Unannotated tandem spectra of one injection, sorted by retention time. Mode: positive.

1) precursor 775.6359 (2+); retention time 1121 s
mz[74.096] = 4.1
mz[86.096] = 5.9
mz[184.073] = 100.0
mz[185.077] = 7.4

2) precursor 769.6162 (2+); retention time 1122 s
mz[57.070] = 4.5
mz[86.096] = 9.8
mz[95.085] = 5.4
mz[184.073] = 100.0
mz[185.077] = 5.0
mz[341.306] = 5.4
mz[342.308] = 5.1
mz[628.536] = 11.2

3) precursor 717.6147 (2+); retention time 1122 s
mz[105.070] = 99.5
mz[122.096] = 17.7
mz[131.085] = 24.1
mz[372.326] = 27.1
mz[384.326] = 100.0
mz[385.329] = 38.7
mz[386.341] = 54.9
mz[387.345] = 73.5
mz[401.351] = 35.1
mz[417.347] = 26.8

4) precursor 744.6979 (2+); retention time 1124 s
mz[60.081] = 17.9
mz[81.070] = 26.7
mz[95.085] = 28.7
mz[105.070] = 54.8
mz[184.073] = 78.7
mz[384.326] = 73.5
mz[386.341] = 100.0
mz[401.352] = 42.3
mz[403.368] = 23.2
mz[603.535] = 93.3

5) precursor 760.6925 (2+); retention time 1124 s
mz[86.096] = 6.9
mz[184.073] = 100.0
mz[384.326] = 10.2
mz[401.352] = 5.0

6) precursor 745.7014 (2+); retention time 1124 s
mz[81.070] = 20.6
mz[95.085] = 21.6
mz[105.070] = 39.5
mz[184.073] = 100.0
mz[384.326] = 60.0
mz[385.329] = 35.1
mz[386.342] = 37.2
mz[387.345] = 51.1
mz[401.353] = 35.2
mz[604.539] = 60.7

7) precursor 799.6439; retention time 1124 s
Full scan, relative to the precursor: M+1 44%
mz[86.096] = 9.1
mz[115.123] = 4.3
mz[184.073] = 100.0
mz[185.076] = 4.2

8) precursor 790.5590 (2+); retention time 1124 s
mz[83.085] = 4.8
mz[86.096] = 6.1
mz[95.085] = 7.1
mz[184.073] = 100.0
mz[185.077] = 13.5
mz[605.550] = 21.6

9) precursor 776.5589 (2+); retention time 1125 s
mz[67.054] = 12.6
mz[79.054] = 11.6
mz[81.070] = 11.1
mz[91.054] = 12.0
mz[93.070] = 14.1
mz[184.073] = 100.0
mz[185.077] = 12.6
mz[294.315] = 13.9
mz[385.273] = 39.3
mz[392.292] = 14.2

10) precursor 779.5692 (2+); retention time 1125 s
mz[67.054] = 10.5
mz[79.054] = 8.7
mz[81.070] = 6.9
mz[86.096] = 8.7
mz[91.054] = 8.4
mz[93.070] = 7.0
mz[184.073] = 100.0
mz[294.316] = 7.5
mz[388.283] = 33.5
mz[392.292] = 9.9

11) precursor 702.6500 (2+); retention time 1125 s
mz[105.070] = 40.3
mz[117.070] = 18.6
mz[131.085] = 25.9
mz[356.302] = 13.1
mz[358.310] = 31.0
mz[384.325] = 87.4
mz[385.329] = 100.0
mz[401.352] = 41.7
mz[402.355] = 53.5
mz[666.601] = 13.3

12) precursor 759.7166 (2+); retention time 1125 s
mz[59.061] = 15.5
mz[74.096] = 41.8
mz[105.070] = 29.3
mz[184.073] = 100.0
mz[299.061] = 14.7
mz[384.328] = 19.3
mz[385.329] = 26.2
mz[401.351] = 11.4
mz[414.372] = 36.3
mz[415.376] = 43.4

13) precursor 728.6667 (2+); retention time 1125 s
mz[105.070] = 30.1
mz[117.070] = 10.8
mz[131.086] = 14.2
mz[184.073] = 25.6
mz[355.299] = 14.0
mz[365.296] = 9.0
mz[384.326] = 100.0
mz[386.340] = 13.3
mz[401.353] = 39.8
mz[665.592] = 10.7

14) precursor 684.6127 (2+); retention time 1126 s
mz[100.112] = 27.6
mz[105.070] = 53.6
mz[117.070] = 32.4
mz[131.085] = 27.9
mz[382.387] = 48.9
mz[383.390] = 30.2
mz[384.325] = 70.2
mz[385.329] = 100.0
mz[402.355] = 26.7
mz[648.638] = 42.4

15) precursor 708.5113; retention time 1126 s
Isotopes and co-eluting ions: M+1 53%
mz[383.139] = 8.1
mz[439.202] = 27.7
mz[495.266] = 100.0
mz[551.328] = 57.4
mz[607.391] = 36.3
mz[663.450] = 9.7

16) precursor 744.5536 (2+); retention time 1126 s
mz[60.081] = 9.4
mz[86.096] = 10.2
mz[95.085] = 12.1
mz[105.070] = 31.1
mz[184.073] = 100.0
mz[384.325] = 45.6
mz[386.341] = 55.8
mz[401.352] = 22.7
mz[403.367] = 11.5
mz[603.533] = 25.6

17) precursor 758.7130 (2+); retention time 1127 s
mz[74.096] = 45.9
mz[91.057] = 34.7
mz[105.070] = 45.7
mz[167.055] = 30.7
mz[184.073] = 63.2
mz[299.061] = 63.3
mz[359.028] = 29.5
mz[384.325] = 59.5
mz[401.352] = 26.1
mz[414.372] = 100.0

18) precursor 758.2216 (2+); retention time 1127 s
mz[74.096] = 36.4
mz[91.057] = 34.1
mz[105.070] = 33.5
mz[167.055] = 36.7
mz[184.073] = 76.0
mz[239.095] = 35.0
mz[299.061] = 100.0
mz[359.027] = 49.4
mz[384.325] = 38.6
mz[414.373] = 53.7

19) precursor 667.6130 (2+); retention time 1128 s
mz[100.112] = 82.0
mz[105.070] = 95.6
mz[381.384] = 22.5
mz[382.387] = 49.2
mz[383.392] = 44.5
mz[384.325] = 51.6
mz[384.402] = 48.8
mz[385.406] = 26.1
mz[386.341] = 100.0
mz[649.650] = 67.5

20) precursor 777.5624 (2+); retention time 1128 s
mz[86.096] = 7.0
mz[184.073] = 100.0

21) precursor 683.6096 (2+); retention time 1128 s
mz[100.112] = 66.0
mz[105.070] = 28.2
mz[131.086] = 24.8
mz[365.360] = 23.5
mz[381.383] = 49.0
mz[382.386] = 100.0
mz[383.390] = 64.3
mz[384.325] = 83.9
mz[401.352] = 26.1
mz[647.635] = 97.9

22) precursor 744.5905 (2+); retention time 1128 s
mz[60.081] = 5.5
mz[86.096] = 6.7
mz[105.070] = 12.0
mz[184.073] = 100.0
mz[384.325] = 17.1
mz[386.341] = 20.8
mz[401.353] = 9.5
mz[403.368] = 5.1
mz[603.533] = 7.9

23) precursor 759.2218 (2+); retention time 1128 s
mz[74.096] = 50.0
mz[91.057] = 31.9
mz[105.070] = 46.7
mz[167.055] = 32.7
mz[184.073] = 100.0
mz[299.061] = 60.8
mz[300.062] = 33.2
mz[359.028] = 30.3
mz[384.326] = 49.7
mz[414.372] = 70.1

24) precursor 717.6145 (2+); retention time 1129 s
mz[105.070] = 100.0
mz[117.070] = 18.6
mz[131.085] = 23.0
mz[372.326] = 25.5
mz[384.325] = 87.2
mz[385.329] = 42.5
mz[386.340] = 37.8
mz[387.345] = 50.0
mz[399.335] = 19.1
mz[401.352] = 34.4

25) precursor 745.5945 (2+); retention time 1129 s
mz[86.096] = 6.4
mz[105.070] = 9.5
mz[184.073] = 100.0
mz[185.077] = 10.8
mz[384.325] = 11.8
mz[385.328] = 8.8
mz[386.342] = 7.7
mz[387.344] = 9.7
mz[401.354] = 6.6
mz[604.536] = 4.4

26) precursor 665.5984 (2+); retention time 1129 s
mz[83.086] = 5.1
mz[100.112] = 93.0
mz[117.138] = 22.1
mz[364.357] = 23.4
mz[366.372] = 21.7
mz[381.384] = 100.0
mz[383.399] = 100.0
mz[647.644] = 65.7

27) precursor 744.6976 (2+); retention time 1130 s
mz[86.096] = 6.8
mz[105.070] = 6.1
mz[184.073] = 100.0
mz[384.325] = 7.5
mz[386.341] = 10.8

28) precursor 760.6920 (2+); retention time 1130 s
mz[86.096] = 6.9
mz[184.073] = 100.0
mz[384.325] = 19.6
mz[401.352] = 10.0

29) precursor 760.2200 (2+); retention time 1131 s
mz[86.096] = 6.4
mz[105.070] = 4.9
mz[184.073] = 100.0
mz[299.061] = 5.0
mz[384.325] = 16.5
mz[401.352] = 9.1
mz[415.375] = 4.6

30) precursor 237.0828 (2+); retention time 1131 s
mz[116.968] = 100.0
mz[134.978] = 10.6
mz[152.989] = 5.6
mz[195.036] = 43.1

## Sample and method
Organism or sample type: Homo sapiens
MS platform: Thermo Q Exactive Orbitrap
Preparation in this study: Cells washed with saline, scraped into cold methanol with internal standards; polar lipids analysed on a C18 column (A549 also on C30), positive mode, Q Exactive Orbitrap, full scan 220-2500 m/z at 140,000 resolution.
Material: lung cancer cells
Method: reversed phase C30, positive mode
Genotype: wild type
Strain: A549
Time: 24 hours
Dataset: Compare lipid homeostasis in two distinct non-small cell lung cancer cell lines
